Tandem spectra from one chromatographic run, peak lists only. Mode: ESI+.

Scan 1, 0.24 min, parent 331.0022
80.9765: 6
91.0561: 15
92.0603: 15
98.9844: 100
100.9897: 6
149.0214: 11
150.0250: 13
174.9934: 27
176.9916: 35
211.0566: 5
228.8414: 9
252.9986: 63
254.9888: 17
255.0083: 8
270.8017: 7
270.9398: 6
313.2744: 6
314.1478: 34

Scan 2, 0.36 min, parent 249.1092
104.9891: 2
112.8961: 20
114.8929: 49
116.8913: 8
136.0437: 3
150.9758: 18
166.9519: 100
191.0345: 7
191.0407: 7
193.1163: 5

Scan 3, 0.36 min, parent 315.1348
112.8934: 18
114.8929: 52
116.8905: 33
136.9389: 28
150.9549: 9
150.9754: 100
173.0276: 12
214.8733: 9
217.0761: 11
227.1156: 26
232.9586: 33
233.0500: 38
254.9121: 18
255.1217: 18
269.1386: 10
297.1093: 20
297.1281: 28
315.1310: 97

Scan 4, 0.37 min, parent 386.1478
136.9389: 11
138.9374: 100
139.9427: 29
189.9821: 11
202.9719: 11
203.9714: 20
204.9625: 17
205.9713: 15
220.9424: 52
221.9465: 46
284.9673: 40
285.9708: 42
286.9754: 21
287.9711: 45
302.9497: 27
303.0074: 11
303.9516: 73
386.1425: 17

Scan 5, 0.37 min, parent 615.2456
136.9386: 18
138.9376: 8
236.9132: 8
286.9718: 9
292.8739: 10
300.9496: 8
315.1289: 17
332.8945: 10
336.8981: 10
434.8301: 11
450.8107: 11
450.9725: 8
514.8519: 16
516.8661: 13
524.1998: 8
532.8199: 11
597.2328: 31
615.2419: 100

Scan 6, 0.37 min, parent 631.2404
112.8945: 15
138.9385: 20
218.9414: 17
220.9418: 17
234.9132: 17
236.9142: 20
292.8802: 22
294.8730: 26
299.1349: 30
302.9476: 24
334.8909: 29
450.8090: 27
450.9806: 29
466.9510: 27
530.8397: 17
532.8273: 55
533.8188: 25
631.2422: 100

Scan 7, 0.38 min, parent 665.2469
136.9397: 100
138.9368: 58
222.9919: 61
234.9169: 76
292.8743: 80
294.8647: 77
300.9441: 51
302.9405: 91
316.9182: 73
387.0528: 52
529.1993: 75
566.7764: 74
566.9402: 87
587.2181: 72
604.9234: 66
605.2180: 66
629.2299: 52
665.2386: 86

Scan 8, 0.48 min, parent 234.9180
136.9397: 100
179.1044: 3
218.1118: 2
234.9172: 23

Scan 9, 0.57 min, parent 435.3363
59.0628: 3
119.0820: 1
120.0875: 3
121.0924: 2
292.2029: 1
293.1811: 4
302.1926: 2
334.1656: 2
337.1054: 6
352.1963: 6
353.0799: 8
357.2856: 2
375.0114: 2
375.2493: 2
376.2563: 85
418.2223: 10
418.2573: 2
435.3299: 100

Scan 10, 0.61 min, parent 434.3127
59.0631: 10
119.0861: 16
120.0904: 8
121.0940: 2
135.0798: 7
136.0881: 3
137.0868: 2
281.1449: 1
282.1491: 3
283.1538: 2
374.2407: 7
389.1937: 2
416.2280: 2
417.2171: 45
417.2542: 1
417.2725: 1
419.1819: 2
434.3111: 100

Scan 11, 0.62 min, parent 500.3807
59.0513: 10
114.0945: 4
117.0901: 12
171.1071: 6
175.1295: 5
223.1668: 11
233.1683: 11
249.1901: 11
279.2284: 5
291.2086: 7
423.3526: 25
429.3298: 12
429.3509: 15
447.3387: 9
447.3595: 7
465.3521: 42
483.3572: 78
500.3845: 100

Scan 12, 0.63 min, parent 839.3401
425.1440: 19
453.1653: 100
463.3442: 2
463.3674: 11
464.3698: 15

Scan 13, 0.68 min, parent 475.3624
59.0629: 2
88.1143: 10
89.1180: 3
100.1144: 5
189.0710: 2
251.0392: 2
293.1873: 1
307.1071: 3
333.1612: 2
363.1693: 8
376.2599: 65
392.2225: 2
415.1910: 2
415.2241: 6
415.2885: 4
416.2235: 7
440.3401: 3
475.3649: 100

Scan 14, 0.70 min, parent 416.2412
69.0366: 3
91.0547: 3
92.0591: 2
107.0808: 2
117.0734: 3
118.0744: 2
119.0853: 100
120.0894: 62
134.0692: 2
135.0823: 8
136.0818: 6
219.1816: 2
278.1169: 2
296.1230: 4
319.2822: 3
398.1976: 2
399.3278: 3
399.3380: 4

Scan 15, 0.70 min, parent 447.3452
127.0938: 1
147.1158: 2
175.0141: 12
175.0351: 1
211.1705: 1
231.0780: 5
275.0668: 8
275.0907: 3
331.1307: 63
345.2470: 4
346.0211: 4
387.1942: 100
387.3251: 3
388.1978: 2
411.3166: 2
411.3353: 1
429.3324: 14
447.3428: 14

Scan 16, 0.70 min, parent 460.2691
74.1079: 3
117.0783: 1
119.0855: 31
133.0601: 1
135.0787: 11
281.1332: 5
363.2989: 6
415.2082: 45
443.1954: 8
443.3485: 1
460.2687: 100

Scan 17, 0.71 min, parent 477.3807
60.0826: 1
102.1279: 25
225.1594: 1
261.0158: 1
282.2454: 1
317.1888: 1
332.1237: 1
337.0289: 1
376.2566: 1
394.2293: 2
394.2559: 1
417.0468: 4
417.1649: 1
459.2938: 1
459.3398: 1
477.3807: 100

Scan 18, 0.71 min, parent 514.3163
83.0835: 1
100.1124: 11
119.0845: 7
219.1586: 1
279.1311: 1
281.1320: 1
368.0078: 10
415.2102: 12
415.2544: 2
454.1825: 1
454.2036: 1
461.1167: 3
461.3606: 1
497.3397: 3
497.3979: 1
514.3148: 100

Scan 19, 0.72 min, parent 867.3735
451.7373: 1
451.8063: 1
453.1692: 100
867.3714: 19

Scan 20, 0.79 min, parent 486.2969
100.1128: 24
262.1730: 5
264.2350: 3
331.1339: 17
387.1945: 14
405.3717: 6
415.3407: 9
415.3537: 7
424.1625: 3
433.3424: 3
433.3616: 14
451.3456: 8
451.3792: 6
468.3745: 9
468.4034: 3
469.3601: 11
469.3872: 5
486.3010: 100

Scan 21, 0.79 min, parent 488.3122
60.0856: 8
100.1113: 13
102.1279: 57
102.1374: 9
281.2051: 9
281.2595: 10
331.1259: 44
367.9753: 14
368.0026: 23
387.1853: 45
428.0075: 100
428.0266: 41
428.2106: 11
446.0265: 11
453.3550: 32
471.2378: 20
471.3175: 20
471.3627: 12

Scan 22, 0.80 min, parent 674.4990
59.0524: 2
117.0913: 3
175.1342: 5
233.1747: 4
288.2595: 2
291.2224: 3
349.2584: 2
555.1458: 2
614.1485: 1
614.1789: 13
614.2102: 2
616.1650: 4
657.4772: 17
657.5095: 9
674.5033: 100

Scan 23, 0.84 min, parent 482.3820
185.1297: 6
195.1330: 7
279.2315: 14
305.2416: 7
315.2238: 12
333.2614: 7
383.3276: 11
387.3315: 6
393.3031: 17
401.3416: 34
411.3219: 35
411.3379: 15
419.3557: 12
429.3375: 75
429.3647: 11
447.3465: 100
465.3533: 100
482.3831: 51

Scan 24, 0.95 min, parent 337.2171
84.0824: 3
153.0602: 3
212.1053: 4
216.9497: 18
216.9703: 4
236.1472: 5
250.1483: 2
253.0957: 4
253.1603: 5
254.1163: 3
254.1575: 5
276.9760: 7
277.0067: 4
277.0268: 4
293.2258: 2
295.2224: 5
319.2241: 2
337.2185: 100

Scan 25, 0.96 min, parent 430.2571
88.1135: 100
123.1183: 3
197.1267: 2
235.2085: 3
263.2383: 4
309.9557: 5
310.1957: 4
349.2447: 3
349.2895: 3
357.1319: 4
367.3112: 3
370.1488: 3
394.2780: 5
395.3058: 3
395.3275: 3
413.2236: 11
413.2989: 11
413.3493: 8

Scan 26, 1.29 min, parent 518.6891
104.1090: 32
184.0731: 53
322.2744: 28
455.1870: 92
456.1888: 100
459.2457: 17
502.2498: 70

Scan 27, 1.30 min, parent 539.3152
104.1100: 7
240.0985: 3
319.1962: 5
346.0043: 4
391.3513: 3
425.3255: 2
455.1940: 2
455.2142: 2
467.3923: 2
502.2574: 3
502.3320: 16
503.4110: 12
504.4116: 4
509.7979: 2
521.4193: 19
522.4245: 2
537.7354: 2
539.3159: 100

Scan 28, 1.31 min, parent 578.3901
104.1076: 2
184.0733: 10
502.3354: 7
520.3408: 100
578.3964: 19

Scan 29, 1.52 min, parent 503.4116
86.0957: 2
104.1057: 4
161.0185: 3
161.0321: 3
313.2769: 3
314.2811: 5
320.2791: 2
355.2649: 2
400.2461: 6
443.2793: 8
443.4209: 2
444.2787: 46
467.3853: 12
485.2923: 2
485.4037: 6
486.3475: 7
486.3672: 2
503.4078: 100

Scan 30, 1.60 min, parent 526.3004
104.1045: 86
104.1100: 45
104.1251: 60
184.0701: 100
189.1971: 41
203.0063: 52
206.0517: 64
250.2298: 70
261.1071: 24
458.3358: 95
466.1284: 95
466.1529: 95
485.2783: 32
496.3490: 66

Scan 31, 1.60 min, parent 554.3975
104.1079: 2
184.0738: 10
478.3364: 5
496.3394: 100
554.3932: 11

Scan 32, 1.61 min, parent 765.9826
104.1092: 3
146.9836: 1
313.2684: 2
459.2500: 29
460.2635: 2
497.3337: 3
516.6843: 3
518.3241: 100
518.3697: 3
519.3168: 3
526.6600: 2
765.9800: 30

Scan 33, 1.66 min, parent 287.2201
69.0719: 34
106.9648: 18
111.1182: 53
116.0698: 9
121.1017: 9
161.0931: 17
167.0249: 21
199.1695: 26
203.1412: 98
228.1539: 12
245.1500: 83
252.2061: 34
269.2494: 9
270.1279: 17
270.1480: 41
270.2166: 100
270.2501: 35
270.2807: 52

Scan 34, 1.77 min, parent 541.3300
104.1075: 9
184.0737: 2
240.1011: 2
281.2479: 3
321.2119: 3
339.2872: 2
393.1634: 6
457.2061: 9
481.1764: 5
488.4217: 3
501.2234: 3
504.3429: 12
505.4236: 13
506.4328: 5
511.7944: 4
523.4370: 18
524.4287: 2
541.3311: 100

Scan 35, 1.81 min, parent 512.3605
104.1059: 1
125.0008: 1
184.0731: 26
185.0762: 12
186.0779: 10
186.1010: 1
223.1733: 1
263.2315: 1
333.2852: 1
392.1418: 1
417.3787: 1
431.3877: 3
441.3689: 2
459.3842: 6
477.3960: 14
494.3555: 9
495.4062: 17
512.3610: 100

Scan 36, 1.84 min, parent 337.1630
122.9739: 6
151.0075: 6
153.0170: 7
156.9771: 18
167.0385: 7
170.9931: 34
177.0118: 7
182.9898: 9
185.0114: 13
212.1101: 8
216.9427: 12
225.0388: 6
236.1352: 11
239.0539: 6
295.1472: 9
319.1962: 85
320.3067: 17
337.1668: 100

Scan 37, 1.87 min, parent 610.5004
139.1131: 2
277.2217: 3
279.2332: 14
389.3381: 3
401.3373: 2
403.3590: 9
417.3310: 2
433.3286: 3
435.3422: 8
441.3929: 2
463.3547: 4
521.4356: 3
523.3762: 2
539.4380: 7
557.4562: 43
575.4683: 100
593.4793: 62
610.5082: 29

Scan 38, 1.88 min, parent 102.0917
58.0675: 2
60.0476: 100
60.0832: 6
74.0982: 1
102.0933: 69

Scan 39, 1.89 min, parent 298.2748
60.0487: 8
84.0947: 7
102.1292: 10
127.0852: 17
128.0878: 4
167.0769: 6
171.0791: 13
238.1597: 12
240.0968: 8
256.1557: 8
256.2332: 6
256.9640: 36
263.2133: 16
263.2396: 12
281.1265: 8
281.1857: 21
281.2129: 13
298.2715: 100

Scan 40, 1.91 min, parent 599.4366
184.0649: 3
219.1727: 2
319.1945: 100
435.1729: 2
435.2391: 4
436.2601: 3
470.2425: 1
492.3560: 4
511.3533: 3
512.3594: 2
533.3607: 1
539.3544: 2
581.2473: 1
581.3835: 3
581.4403: 2

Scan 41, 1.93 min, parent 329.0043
80.9731: 10
98.9834: 100
174.9910: 36
176.9944: 27
251.0017: 18
252.9973: 38
253.0128: 12
329.0050: 81

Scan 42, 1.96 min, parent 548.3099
86.0960: 1
104.1074: 5
184.0729: 8
489.2400: 17
492.2796: 1
530.3609: 4
546.5695: 1
546.6267: 1
548.3130: 100

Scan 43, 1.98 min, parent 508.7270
100.1141: 29
368.7340: 22
472.4239: 100
478.8188: 50
491.4268: 64

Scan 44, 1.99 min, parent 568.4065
104.1085: 2
184.0735: 11
492.3453: 6
510.3542: 100
568.4086: 11

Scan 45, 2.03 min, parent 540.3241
104.1101: 8
262.0794: 4
283.0307: 5
405.1906: 4
419.9602: 4
436.1784: 4
441.4162: 6
459.4176: 11
469.3960: 7
469.4138: 17
480.1697: 12
482.3858: 4
487.4135: 34
487.4424: 4
505.4250: 100
523.4327: 60
532.3403: 5
540.3174: 67

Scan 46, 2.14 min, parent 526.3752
86.0973: 1
125.0043: 1
184.0740: 28
185.0761: 15
185.0961: 1
186.0791: 10
343.3123: 1
406.1939: 1
455.3807: 1
466.3274: 1
491.3255: 1
491.3596: 1
491.4075: 1
508.3742: 5
509.4048: 4
526.3782: 100

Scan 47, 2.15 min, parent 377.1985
107.0806: 1
147.0192: 4
149.0257: 1
214.9457: 1
256.9662: 53
293.1774: 3
295.1977: 47
316.9725: 2
317.1846: 12
319.2003: 3
321.0375: 2
336.2247: 3
377.2007: 100

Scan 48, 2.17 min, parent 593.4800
155.1042: 1
237.1714: 2
295.1937: 4
295.2331: 2
296.2078: 2
389.3276: 1
461.3513: 1
473.2791: 2
510.3955: 2
515.3489: 2
533.3450: 4
552.4448: 4
557.4599: 12
558.4651: 4
575.4618: 26
576.4612: 3
591.5905: 2
593.4729: 100

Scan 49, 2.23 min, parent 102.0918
58.0675: 2
60.0477: 100
60.0839: 5
102.0934: 67

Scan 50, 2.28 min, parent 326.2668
59.0515: 19
59.0620: 7
82.0693: 9
88.1124: 8
88.1253: 5
117.0906: 5
181.1807: 7
264.2751: 6
284.1900: 19
291.1917: 8
291.2622: 17
298.0142: 8
308.2606: 51
309.1565: 9
309.1814: 9
309.2274: 100
309.2744: 6
326.2651: 39

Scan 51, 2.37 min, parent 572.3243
104.1091: 15
146.9789: 7
341.2978: 8
459.2197: 11
487.2709: 19
487.3025: 6
506.2791: 10
506.3159: 22
513.2815: 15
513.3115: 21
546.3296: 5
546.3535: 30
554.3356: 94
554.4331: 5
554.8294: 17
562.3066: 5
562.3226: 7
572.3276: 100

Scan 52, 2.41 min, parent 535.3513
104.1055: 3
240.1030: 4
251.0502: 4
307.1094: 8
319.1999: 3
326.6717: 3
341.3086: 4
363.1690: 13
415.0035: 3
419.2368: 9
475.2208: 3
475.2979: 17
490.3032: 5
490.3233: 8
506.3677: 21
517.4417: 9
518.4318: 3
535.3560: 100

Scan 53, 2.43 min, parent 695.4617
59.0648: 3
104.1063: 8
203.0115: 4
262.0881: 3
487.2880: 6
546.3569: 3
554.3384: 100
554.8361: 13
562.3167: 9
580.5371: 14
605.1862: 7
605.2096: 3
634.4468: 6
635.4520: 28
661.2237: 8
664.2794: 5
677.4604: 2
695.4651: 36

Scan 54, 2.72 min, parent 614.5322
97.1034: 5
111.1163: 5
161.1323: 3
199.1737: 3
207.1709: 3
245.2246: 18
263.2348: 31
281.2475: 100
299.2581: 33
317.2675: 72
401.3438: 3
419.3742: 3
437.4033: 4
543.4711: 6
561.4910: 20
579.4948: 58
597.5092: 36
614.5325: 40

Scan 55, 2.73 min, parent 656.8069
59.0631: 5
337.0330: 5
527.1906: 5
528.1973: 8
581.2240: 21
581.2527: 16
582.2253: 18
582.2357: 3
583.2313: 16
583.2497: 46
583.2741: 3
584.2614: 5
637.2944: 50
637.3239: 25
639.3115: 100
639.3478: 13
640.3098: 85
656.8159: 20

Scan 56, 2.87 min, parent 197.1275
57.0742: 24
84.0841: 6
111.9836: 7
112.0568: 20
113.0334: 80
113.0407: 40
114.9589: 7
141.0857: 100
155.0459: 23
155.0838: 84
155.1047: 31
155.1197: 8
155.9763: 55
179.1001: 17

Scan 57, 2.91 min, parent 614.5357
83.0874: 5
97.1009: 4
165.1303: 5
179.1440: 5
193.1638: 5
245.2219: 11
263.2398: 28
281.2466: 100
299.2605: 36
317.2693: 66
407.3861: 4
419.3609: 4
437.4053: 5
543.4740: 5
561.4870: 24
579.4951: 73
597.5102: 60
614.5397: 24

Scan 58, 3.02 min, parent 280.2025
98.9755: 100
99.9780: 30
149.0221: 57
150.0264: 58
158.9961: 32
159.0329: 38
160.0011: 22
160.0388: 38
196.1115: 19
201.0462: 30
202.0511: 75
219.0901: 13
220.0566: 23
220.0961: 15
238.1544: 32
252.1738: 14
263.1441: 17
280.2030: 71

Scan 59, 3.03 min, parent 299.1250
96.9504: 16
130.9380: 91
153.0098: 8
165.1231: 4
187.0006: 100
220.9211: 3
238.9756: 7
239.1980: 5
240.1447: 5
243.0623: 30
245.2240: 6
253.2493: 5
257.1731: 4
257.9749: 6
263.2497: 4
281.2458: 39
282.1021: 4
299.1224: 45

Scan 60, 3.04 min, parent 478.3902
86.1017: 2
88.1133: 84
111.0649: 2
235.9332: 3
254.0972: 6
281.0648: 3
371.0968: 5
395.1997: 5
420.2135: 2
437.1932: 7
442.3656: 6
460.3883: 8
461.1821: 4
461.2851: 8
461.3655: 2
478.3965: 100

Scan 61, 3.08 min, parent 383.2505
81.0706: 1
323.2242: 100
324.2279: 1
341.2351: 2
383.2519: 26

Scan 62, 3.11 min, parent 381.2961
69.0723: 2
102.1305: 2
125.0324: 1
127.0892: 3
131.0701: 1
167.0806: 4
238.1281: 1
260.9644: 3
265.2735: 2
286.1371: 2
323.2280: 29
323.2608: 4
338.1936: 2
340.2251: 1
363.3655: 1
364.1844: 2
364.3367: 1
381.2957: 100

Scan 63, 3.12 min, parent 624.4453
165.0902: 30
430.0058: 2
431.3868: 100
564.2777: 1
607.4250: 12
607.4546: 2
607.5209: 1
624.4435: 60

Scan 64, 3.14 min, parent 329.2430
69.0722: 1
72.0904: 1
80.9752: 1
98.9845: 40
100.9874: 1
157.0941: 1
174.9901: 16
176.9904: 8
183.0718: 3
199.1162: 1
250.9976: 9
252.9953: 16
329.2406: 100

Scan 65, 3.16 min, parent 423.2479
156.9819: 5
158.9929: 7
167.0320: 3
170.9983: 16
173.0103: 10
195.0621: 11
243.0832: 4
323.2244: 12
323.2438: 5
324.2266: 5
340.1778: 5
341.2004: 100
341.2292: 14
363.2110: 13
382.2226: 43
405.3694: 8
406.3643: 3
406.3984: 3

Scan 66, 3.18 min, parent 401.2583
147.1131: 13
277.1512: 18
312.3094: 19
323.2161: 97
323.2281: 88
323.2437: 58
341.0777: 20
341.0949: 100
341.1194: 80
371.2520: 63

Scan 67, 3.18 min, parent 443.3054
309.2084: 47
323.2246: 100
324.2302: 1
327.2198: 2
341.2294: 3
365.2500: 1
383.2459: 22

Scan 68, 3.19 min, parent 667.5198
309.2092: 18
323.2265: 10
327.2181: 1
365.2351: 1
383.2476: 4
607.4920: 4
607.5290: 1
665.3900: 1
667.5195: 100

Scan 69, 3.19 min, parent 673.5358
315.2167: 2
328.1974: 2
329.2431: 100
367.2791: 17
367.3065: 1
389.2643: 7
613.4122: 1
613.4366: 1
613.5096: 22
671.3790: 1
673.5325: 76

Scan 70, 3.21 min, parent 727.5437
309.2105: 15
323.2252: 4
383.2491: 4
443.2689: 16
607.4978: 4
667.5172: 100
727.5415: 11

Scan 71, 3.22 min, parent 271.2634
57.0700: 19
57.0762: 4
81.0726: 14
95.0847: 25
102.0900: 5
113.9569: 11
117.0964: 5
127.0490: 11
155.1275: 25
217.1934: 22
253.2200: 32
271.2605: 100

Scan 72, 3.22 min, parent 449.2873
59.0621: 5
104.9948: 9
151.1140: 5
178.1097: 3
315.2545: 5
367.2835: 100
367.3213: 3
389.2369: 9
389.2641: 39
389.2867: 10
449.2807: 19

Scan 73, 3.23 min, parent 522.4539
81.0729: 5
184.0709: 50
321.2775: 3
357.2757: 13
469.3974: 45
469.4077: 15
469.4217: 29
487.4170: 13
505.4204: 100
505.4568: 19

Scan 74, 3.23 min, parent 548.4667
149.1374: 7
195.1335: 5
201.1165: 12
251.1989: 22
273.1687: 11
279.2297: 41
279.2529: 7
310.2039: 4
313.2473: 4
401.2247: 9
488.2280: 6
488.2404: 7
513.3515: 9
513.4304: 6
513.4499: 5
531.3421: 11
531.3713: 7
531.4392: 100

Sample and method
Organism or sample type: Homo sapiens
This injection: material: plasma
Study: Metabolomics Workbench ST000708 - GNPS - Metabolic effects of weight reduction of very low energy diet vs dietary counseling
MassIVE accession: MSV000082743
